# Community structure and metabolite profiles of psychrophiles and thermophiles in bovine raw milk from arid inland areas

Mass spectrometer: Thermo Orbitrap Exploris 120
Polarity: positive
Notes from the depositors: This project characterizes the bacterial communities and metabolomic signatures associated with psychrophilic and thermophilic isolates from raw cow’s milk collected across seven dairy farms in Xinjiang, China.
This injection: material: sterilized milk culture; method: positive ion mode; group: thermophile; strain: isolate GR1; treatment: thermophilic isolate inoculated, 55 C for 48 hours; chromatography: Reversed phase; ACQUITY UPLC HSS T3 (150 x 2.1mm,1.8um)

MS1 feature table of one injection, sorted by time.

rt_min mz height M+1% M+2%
0.73 786.8269 6.4e4 - -
0.73 618.9039 6.4e4 - -
0.73 444.8662 6.3e4 - -
0.73 910.7677 6.2e4 - -
0.73 300.8789 5.9e4 - -
0.73 146.1656 5.9e4 - -
0.73 677.8006 5.9e4 - -
0.73 413.8860 5.8e4 - -
0.73 744.8455 5.7e4 - -
0.73 686.8914 5.7e4 - -
0.73 421.8234 5.6e4 - -
0.73 240.9035 5.4e4 - -
0.73 457.8734 5.3e4 - -
0.73 842.7792 5.2e4 - -
0.73 728.7912 5.0e4 - -
0.73 557.7984 5.0e4 - -
0.73 343.8774 5.0e4 - -
0.73 345.8985 4.9e4 - -
0.73 866.8163 4.8e4 - -
0.73 572.8287 4.7e4 - -
0.73 504.8418 4.7e4 - -
0.73 819.7902 4.7e4 - -
0.73 961.7809 4.6e4 - -
0.73 251.9150 4.5e4 - -
0.73 556.8604 4.4e4 - -
0.73 796.7780 4.1e4 - -
0.73 730.8413 3.9e4 - -
0.73 446.8889 2.5e5 - -
0.73 184.8894 2.3e5 - -
0.73 162.9074 2.1e5 - -
0.73 553.8559 1.8e5 - -
0.73 378.9013 1.7e5 - -
0.73 514.8765 1.7e5 - -
0.73 582.8642 1.3e5 - -
0.73 173.0788 1.2e5 - -
0.73 485.8681 1.2e5 - -
0.73 374.8841 1.1e5 - -
0.73 502.8414 1.0e5 - -
0.73 238.9080 1.0e5 - -
0.73 423.8614 1.0e5 - -
0.73 359.2415 9.7e4 - -
0.73 217.1051 9.7e4 - -
0.73 174.9386 9.4e4 - -
0.73 482.9288 9.0e4 - -
0.73 916.7835 8.7e4 - -
0.73 592.8159 8.6e4 - -
0.73 689.8304 8.3e4 - -
0.73 984.7715 7.3e4 - -
0.73 660.8031 7.1e4 - -
0.73 751.8040 6.7e4 - -
0.73 903.8200 6.3e4 - -
0.73 216.1001 6.1e4 - -
0.73 346.9535 5.5e4 - -
0.73 106.9509 5.2e4 - -
0.73 625.7862 5.1e4 - -
0.73 376.8788 4.7e4 - -
0.73 321.8978 4.7e4 - -
0.73 624.8473 4.6e4 - -
0.73 353.8356 4.4e4 - -
0.73 782.8092 4.4e4 - -
0.74 128.0685 1.7e5 - -
0.74 310.9138 8.3e4 - -
0.74 168.9199 6.6e4 - -
0.74 489.8108 5.9e4 - -
0.74 962.7810 5.2e4 - -
0.74 302.8994 4.8e4 - -
0.75 106.0865 2.7e5 - -
0.75 374.1069 4.5e4 - -
0.75 314.8487 3.9e4 - -
0.75 134.1179 3.5e5 - -
0.75 317.1159 8.9e4 - -
0.75 332.0962 6.1e4 - -
0.76 164.1285 4.2e4 - -
0.76 515.1457 3.5e5 36 -
0.76 104.1072 3.0e5 - -
0.76 156.0426 2.6e5 - -
0.76 106.0865 2.4e5 - -
0.76 851.2659 2.4e5 38 12
0.76 105.0371 6.3e4 - -
0.76 766.2113 6.2e4 - -
0.76 595.1538 4.0e4 - -
0.76 116.9622 3.9e4 - -
0.77 434.1190 3.7e5 41 -
0.77 689.2124 3.0e5 28 -
0.77 442.1052 2.0e5 36 -
0.77 596.1733 1.7e5 46 -
0.77 758.2249 1.4e5 58 -
0.77 523.1320 1.3e5 50 -
0.77 241.8844 1.1e5 - -
0.77 258.8871 1.0e5 - -
0.77 604.1588 7.6e4 40 -
0.77 112.9764 5.1e4 - -
0.77 183.9891 4.9e4 - -
0.77 145.9301 4.7e4 - -
0.77 113.0170 4.1e4 - -
0.77 172.0947 8.4e4 - -
0.77 677.1986 8.0e4 68 -
0.77 846.3105 7.6e4 - -
0.77 991.3380 6.8e4 - -
0.77 720.1421 6.2e4 - -
0.77 882.1955 6.2e4 - -
0.77 227.9834 5.5e4 - -
0.77 315.5819 4.0e4 - -
0.78 558.0890 3.2e5 33 -
0.78 433.0940 2.2e5 - -
0.78 292.5794 1.0e5 - -
0.78 684.2570 9.4e4 - -
0.78 605.1022 4.8e4 - -
0.78 370.3559 4.1e4 - -
0.78 766.7136 3.9e4 - -
0.78 361.0788 1.6e5 31 -
0.78 282.9114 1.0e5 - -
0.78 259.8950 9.8e4 - -
0.78 829.2836 9.5e4 - -
0.78 589.1303 9.2e4 - -
0.78 234.5554 8.6e4 - -
0.78 282.0502 8.1e4 - -
0.78 465.0308 7.7e4 - -
0.78 543.1356 7.3e4 - -
0.78 201.0233 6.3e4 - -
0.78 464.0234 6.2e4 - -
0.78 411.0994 6.0e4 - -
0.78 119.5281 6.0e4 - -
0.78 495.0647 5.7e4 - -
0.78 136.0485 5.2e4 - -
0.78 449.0595 5.1e4 - -
0.78 217.9989 4.9e4 - -
0.78 150.1128 4.1e4 - -
0.79 181.0588 3.1e5 - -
0.79 452.1390 2.9e5 22 -
0.79 246.1106 2.3e5 - -
0.79 159.9652 1.6e5 - -
0.79 614.1846 1.5e5 66 -
0.79 524.1524 1.3e5 57 -
0.79 261.1452 1.0e5 - -
0.79 649.2196 1.0e5 - -
0.79 525.9940 9.0e4 - -
0.79 378.0252 8.1e4 - -
0.79 240.5736 7.7e4 - -
0.79 447.0454 6.9e4 - -
0.79 209.0309 5.7e4 - -
0.79 869.2764 5.5e4 - -
0.79 847.2941 5.0e4 - -
0.79 101.0119 4.8e4 - -
0.79 209.0499 3.2e5 - -
0.79 163.0604 2.1e5 - -
0.79 487.1671 1.9e5 - -
0.79 234.9907 1.7e5 - -
0.79 405.0513 1.6e5 - -
0.79 155.9748 1.5e5 - -
0.79 261.5151 1.2e5 - -
0.79 405.6140 1.1e5 - -
0.79 769.1935 1.0e5 - -
0.79 605.1784 1.0e5 60 -
0.79 686.2038 9.9e4 - -
0.79 439.1431 7.6e4 - -
0.79 785.2408 7.6e4 - -
0.79 165.9832 7.2e4 - -
0.79 379.1221 7.1e4 - -
0.79 552.1304 6.9e4 - -
0.79 478.1653 6.7e4 - -
0.79 277.0013 6.7e4 - -
0.79 532.1374 6.6e4 - -
0.79 399.0443 5.7e4 - -
0.79 112.9671 4.6e4 - -
0.79 433.0680 4.6e4 - -
0.79 169.9981 4.3e4 - -
0.79 113.0712 3.9e4 - -
0.79 111.9846 3.8e4 - -
0.80 221.5366 3.7e5 21 -
0.80 232.0659 3.5e5 30 -
0.80 541.1427 3.2e5 58 -
0.80 704.2144 3.1e5 60 -
0.80 203.5638 3.1e5 27 -
0.80 466.1541 2.6e5 - -
0.80 685.2391 2.6e5 27 -
0.80 372.0819 2.4e5 40 -
0.80 451.1104 2.1e5 53 -
0.80 198.0742 2.1e5 - -
0.80 542.1437 2.1e5 52 -
0.80 505.1776 1.9e5 29 -
0.80 281.0524 1.8e5 27 -
0.80 233.9826 1.7e5 - -
0.80 667.2305 1.7e5 42 -
0.80 213.5490 1.5e5 - -
0.80 388.5536 1.4e5 79 -
0.80 367.0825 1.4e5 - -
0.80 354.1090 1.4e5 53 -
0.80 276.0171 1.3e5 - -
0.80 369.0862 1.1e5 63 -
0.80 394.0404 1.0e5 - -
0.80 559.6119 1.0e5 77 -
0.80 205.0688 1.0e5 - -
0.80 364.0947 9.1e4 - -
0.80 875.2729 8.3e4 - -
0.80 220.0602 8.1e4 - -
0.80 622.1692 8.0e4 - -
0.80 900.2063 7.9e4 49 -
0.80 265.0237 7.5e4 - -
0.80 258.0065 7.1e4 - -
0.80 192.0558 6.6e4 - -
0.80 253.5288 6.4e4 - -
0.80 215.9958 6.2e4 - -
0.80 349.1328 5.7e4 - -
0.80 111.5195 5.4e4 - -
0.80 204.5625 5.2e4 - -
0.80 709.1977 5.0e4 - -
0.80 413.0879 4.9e4 - -
0.80 404.0739 4.6e4 - -
0.80 430.1566 4.1e4 - -
0.80 217.0377 4.1e4 - -
0.80 127.0392 3.7e5 - -
0.80 414.0465 3.4e5 16 -
0.80 492.0239 3.2e5 - -
0.80 174.9692 3.1e5 - -
0.80 281.0711 3.1e5 30 -
0.80 199.0254 2.9e5 16 -
0.80 112.0182 2.9e5 - -
0.80 275.9932 2.9e5 - -
0.80 438.0468 2.4e5 23 47
0.80 277.0898 2.0e5 - -
0.80 257.1479 1.8e5 - -
0.80 200.0257 1.8e5 - -
0.80 146.0815 1.7e5 - -
0.80 712.2003 1.4e5 48 -
0.80 702.2678 1.2e5 - -
0.80 324.5873 1.2e5 - -
0.80 208.0308 1.2e5 - -
0.80 106.0501 1.1e5 - -
0.80 139.5313 1.1e5 - -
0.80 456.0571 8.3e4 - -
0.80 343.1243 8.2e4 - -
0.80 234.9439 7.7e4 - -
0.80 541.9663 7.0e4 - -
0.80 729.1577 6.9e4 - -
0.80 151.0393 6.8e4 - -
0.80 385.0930 6.0e4 - -
0.80 133.9750 5.7e4 - -
0.80 161.0287 5.6e4 - -
0.80 249.9708 5.4e4 - -
0.80 736.1578 5.3e4 - -
0.80 109.0286 4.7e4 - -
0.80 257.9829 4.3e4 - -
0.80 568.1003 4.3e4 - -
0.80 264.0771 3.9e4 - -
0.81 115.9643 3.2e5 - -
0.81 190.1078 2.3e5 - -
0.81 226.9549 1.9e5 - -
0.81 208.9442 1.8e5 - -
0.81 218.5411 1.6e5 44 -
0.81 207.9857 1.4e5 - -
0.81 217.9601 1.2e5 - -
0.81 483.0293 1.0e5 - -
0.81 289.0925 9.6e4 - -
0.81 289.0574 8.8e4 - -
0.81 237.9390 8.5e4 - -
0.81 463.0707 8.2e4 - -
0.81 111.5221 7.0e4 - -
0.81 441.0531 7.0e4 - -
0.81 240.0522 6.9e4 - -
0.81 268.1042 6.6e4 - -
0.81 149.9564 6.0e4 - -
0.81 396.5396 5.8e4 - -
0.81 190.0201 5.5e4 - -
0.81 384.1508 5.2e4 - -
0.81 200.9965 5.0e4 - -
0.81 309.9381 4.8e4 - -
0.81 294.0040 4.6e4 - -
0.81 193.9896 4.5e4 - -
0.81 116.9722 3.8e4 - -
0.81 173.0925 2.7e5 - -
0.81 428.0809 1.4e5 - -
0.81 198.0014 1.3e5 - -
0.81 100.0140 1.1e5 - -
0.81 213.9232 7.5e4 - -
0.81 257.9683 7.2e4 - -
0.81 112.0508 6.8e4 - -
0.81 104.0708 5.4e4 - -
0.81 160.9659 5.0e4 - -
0.81 277.9658 4.4e4 - -
0.81 777.1366 4.1e4 - -
0.81 142.0866 4.1e4 - -
0.82 136.0621 2.2e5 - -
0.82 116.0709 2.2e5 - -
0.82 465.2089 1.1e5 - -
0.82 759.1650 7.6e4 - -
0.82 775.1364 7.1e4 - -
0.82 161.0939 6.9e4 - -
0.82 130.5259 5.8e4 - -
0.82 143.0819 5.2e4 - -
0.82 101.0711 4.6e4 - -
0.82 237.0631 3.7e5 - -
0.82 432.0123 1.9e5 - -
0.82 417.0483 1.2e5 - -
0.82 437.0174 8.8e4 - -
0.82 188.0009 5.8e4 - -
0.82 431.0249 5.7e4 - -
0.82 103.5093 5.5e4 - -
0.82 194.1391 5.1e4 - -
0.82 222.0978 4.8e4 - -
0.82 169.9903 4.5e4 - -
0.82 419.0455 4.3e4 - -
0.82 423.0649 4.2e4 - -
0.83 594.1597 4.7e4 - -
0.83 194.9386 4.7e4 - -
0.83 467.9893 4.6e4 - -
0.83 509.0953 4.5e4 - -
0.83 434.0086 4.1e4 - -
0.83 184.0643 3.4e5 5 -
0.83 191.9721 2.9e5 - -
0.83 151.9377 1.6e5 13 -
0.83 204.0871 8.7e4 - -
0.83 186.0766 6.2e4 - -
0.83 116.0176 5.6e4 - -
0.83 138.0553 5.6e4 - -
0.83 178.9250 5.4e4 - -
0.84 178.1230 2.7e5 14 -
0.84 133.9271 2.3e5 - -
0.84 144.1022 1.9e5 - -
0.84 174.9574 1.7e5 - -
0.84 166.9435 1.6e5 - -
0.84 176.9532 1.3e5 - -
0.84 191.9567 7.0e4 - -
0.84 178.9498 5.9e4 - -
0.84 151.9412 5.6e4 - -
0.84 183.9403 5.2e4 - -
0.84 175.9548 5.2e4 - -
0.84 195.0181 4.5e4 - -
0.84 238.0141 4.5e4 - -
0.84 222.9698 4.2e4 - -
0.84 149.0124 3.9e4 - -
0.84 189.9596 2.1e5 - -
0.84 181.9432 1.1e5 - -
0.84 115.9577 7.5e4 - -
0.84 139.0505 6.9e4 - -
0.84 158.0815 6.5e4 - -
0.84 166.9786 4.9e4 - -
0.84 146.0928 4.6e4 - -
0.84 115.0174 4.5e4 - -
0.84 184.9514 3.8e4 - -
0.85 170.9615 1.0e5 - -
0.85 130.0978 6.9e4 - -
0.85 172.0972 6.0e4 - -
0.85 129.9347 5.0e4 - -
0.85 302.8009 3.9e4 - -
0.85 176.9279 1.4e5 - -
0.85 148.9328 1.1e5 - -
0.85 156.9844 7.6e4 - -
0.85 168.9406 4.8e4 - -
0.85 102.0910 1.4e5 - -
0.85 133.9305 9.8e4 - -
0.85 303.1560 7.1e4 - -
0.85 207.9258 6.0e4 - -
0.85 282.8575 4.5e4 - -
0.85 130.1229 4.0e4 - -
0.85 304.7984 4.0e4 - -
0.86 153.9982 7.8e4 - -
0.86 193.1751 5.7e4 - -
0.86 519.1399 5.4e4 46 -
0.86 279.1941 6.6e4 - -
0.86 222.1736 6.1e4 - -
0.86 196.0090 5.8e4 - -
0.86 172.1337 5.7e4 - -
0.86 252.1096 4.1e4 - -
0.86 135.9260 4.1e4 - -
0.86 123.1171 3.9e4 - -
0.87 102.0915 3.1e5 - -
0.87 203.1786 2.5e5 - -
0.87 222.1129 2.3e5 15 -
0.87 168.0137 1.4e5 - -
0.87 334.1142 1.3e5 - -
0.87 315.2047 1.1e5 30 -
0.87 180.9594 9.0e4 - -
0.87 264.1888 9.0e4 51 -
0.87 268.1046 8.6e4 - -
0.87 199.1572 7.5e4 - -
0.87 362.7599 7.3e4 48 -
0.87 284.8347 6.3e4 - -
0.87 108.0810 6.3e4 - -
0.87 152.0570 5.7e4 - -
0.87 441.3328 4.9e4 - -
0.87 172.9928 4.6e4 - -
0.87 234.1784 4.0e4 - -
0.87 130.0501 2.5e5 - -
0.87 122.0967 1.9e5 - -
0.87 521.3363 1.9e5 41 43
0.87 124.0872 1.8e5 - -
0.87 208.1338 1.8e5 - -
0.87 242.1755 1.5e5 44 -
0.87 485.3594 1.2e5 - -
0.87 352.1246 1.1e5 - -
0.87 162.9719 9.5e4 - -
0.87 290.2336 9.5e4 - -
0.87 376.1246 8.8e4 - -
0.87 164.9724 8.0e4 - -
0.87 296.8591 7.1e4 - -
0.87 316.1034 6.8e4 - -
0.87 244.1919 6.6e4 - -
0.87 137.0461 5.6e4 - -
0.87 667.1778 5.4e4 55 -
